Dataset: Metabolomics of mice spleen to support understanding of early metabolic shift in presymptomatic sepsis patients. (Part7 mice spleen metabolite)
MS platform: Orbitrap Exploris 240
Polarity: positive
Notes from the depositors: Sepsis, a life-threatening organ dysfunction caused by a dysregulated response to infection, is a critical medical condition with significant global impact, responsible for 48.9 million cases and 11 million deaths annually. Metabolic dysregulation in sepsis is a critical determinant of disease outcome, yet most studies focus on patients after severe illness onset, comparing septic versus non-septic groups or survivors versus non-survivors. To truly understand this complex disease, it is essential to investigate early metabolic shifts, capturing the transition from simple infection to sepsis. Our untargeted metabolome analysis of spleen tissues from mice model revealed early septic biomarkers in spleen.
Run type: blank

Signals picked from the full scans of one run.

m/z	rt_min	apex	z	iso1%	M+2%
140.107	6.36	2.9e4	-	-	-
230.890	6.36	2.6e4	-	-	-
158.081	6.36	2.5e4	-	-	-
225.110	6.37	1.2e5	-	-	-
287.081	6.37	9.1e4	-	-	-
204.089	6.37	2.4e4	-	-	-
162.112	6.37	2.4e4	-	-	-
416.213	6.38	3.3e5	-	-	-
188.152	6.38	1.1e5	-	-	-
257.211	6.38	2.3e4	-	-	-
283.213	6.40	1.5e5	-	-	-
102.091	6.40	1.3e5	-	-	-
181.086	6.40	6.3e4	-	-	-
216.123	6.40	4.4e4	-	-	-
163.039	6.40	3.0e4	-	-	-
721.140	6.41	1.8e5	-	-	-
720.889	6.41	1.7e5	2	75	-
197.128	6.41	6.5e4	-	-	-
576.912	6.41	4.4e4	-	-	-
112.076	6.41	3.1e4	-	-	-
448.275	6.41	3.0e4	-	-	-
122.096	6.41	2.5e4	-	-	-
172.141	6.41	2.2e4	-	-	-
278.233	6.42	1.5e5	-	-	-
211.144	6.42	1.1e5	-	-	-
720.638	6.42	1.1e5	-	-	-
237.133	6.42	5.9e4	-	-	-
246.206	6.42	4.4e4	-	-	-
617.885	6.43	1.2e5	2	85	-
207.099	6.43	6.0e4	-	-	-
298.186	6.43	2.7e4	-	-	-
227.089	6.43	2.4e4	-	-	-
269.211	6.43	2.4e4	-	-	-
374.239	6.44	1.6e5	-	-	-
129.055	6.44	1.1e5	-	-	-
530.273	6.44	6.7e4	-	-	-
202.137	6.44	5.1e4	-	-	-
151.985	6.44	2.5e4	-	-	-
100.039	6.44	2.3e4	-	-	-
146.060	6.44	2.3e4	-	-	-
177.139	6.44	2.2e4	-	-	-
279.134	6.46	1.4e5	-	-	-
179.128	6.46	7.8e4	-	-	-
519.627	6.46	7.4e4	-	-	-
292.176	6.46	7.0e4	-	-	-
185.081	6.46	3.7e4	-	-	-
117.102	6.46	3.2e4	-	-	-
118.943	6.46	2.5e4	-	-	-
129.102	6.46	2.4e4	-	-	-
484.828	6.46	2.2e4	-	-	-
156.102	6.47	2.2e5	-	-	-
462.291	6.47	1.2e5	-	-	-
795.445	6.47	9.0e4	-	-	-
174.113	6.47	8.7e4	-	-	-
145.086	6.47	3.7e4	-	-	-
162.128	6.47	3.1e4	-	-	-
300.290	6.47	2.9e4	-	-	-
138.091	6.47	2.9e4	-	-	-
167.070	6.47	2.6e4	-	-	-
163.112	6.47	2.3e4	-	-	-
125.060	6.48	4.8e4	-	-	-
122.060	6.48	3.7e4	-	-	-
110.060	6.48	2.4e4	-	-	-
200.184	6.48	2.3e4	-	-	-
460.239	6.49	1.7e5	-	-	-
328.196	6.49	1.7e5	-	-	-
222.149	6.49	1.4e5	-	-	-
215.093	6.49	1.0e5	-	-	-
180.099	6.49	9.6e4	-	-	-
212.126	6.49	4.7e4	-	-	-
177.993	6.49	2.6e4	-	-	-
467.801	6.49	2.2e4	-	-	-
158.118	6.50	1.6e5	-	-	-
636.160	6.50	1.6e5	-	-	-
635.959	6.50	1.2e5	-	-	-
636.361	6.50	7.2e4	-	-	-
386.780	6.50	4.0e4	-	-	-
210.112	6.50	2.4e4	-	-	-
218.139	6.51	8.1e4	-	-	-
795.197	6.51	3.7e4	-	-	-
140.107	6.51	2.4e4	-	-	-
665.289	6.52	1.5e5	2	78	-
191.128	6.52	7.0e4	-	-	-
149.972	6.52	4.3e4	-	-	-
100.932	6.52	2.3e4	-	-	-
297.191	6.53	1.7e5	-	-	-
314.217	6.53	1.7e5	-	-	-
160.133	6.53	1.3e5	-	-	-
689.358	6.53	1.2e5	-	-	-
770.919	6.53	1.1e5	-	-	-
157.086	6.53	7.3e4	-	-	-
114.128	6.53	6.6e4	-	-	-
418.265	6.55	1.9e5	-	-	-
99.044	6.55	1.5e5	-	-	-
689.108	6.55	7.7e4	2	101	-
190.159	6.55	4.6e4	-	-	-
149.081	6.55	4.0e4	-	-	-
241.105	6.55	3.4e4	-	-	-
290.160	6.55	3.1e4	-	-	-
122.974	6.55	3.0e4	-	-	-
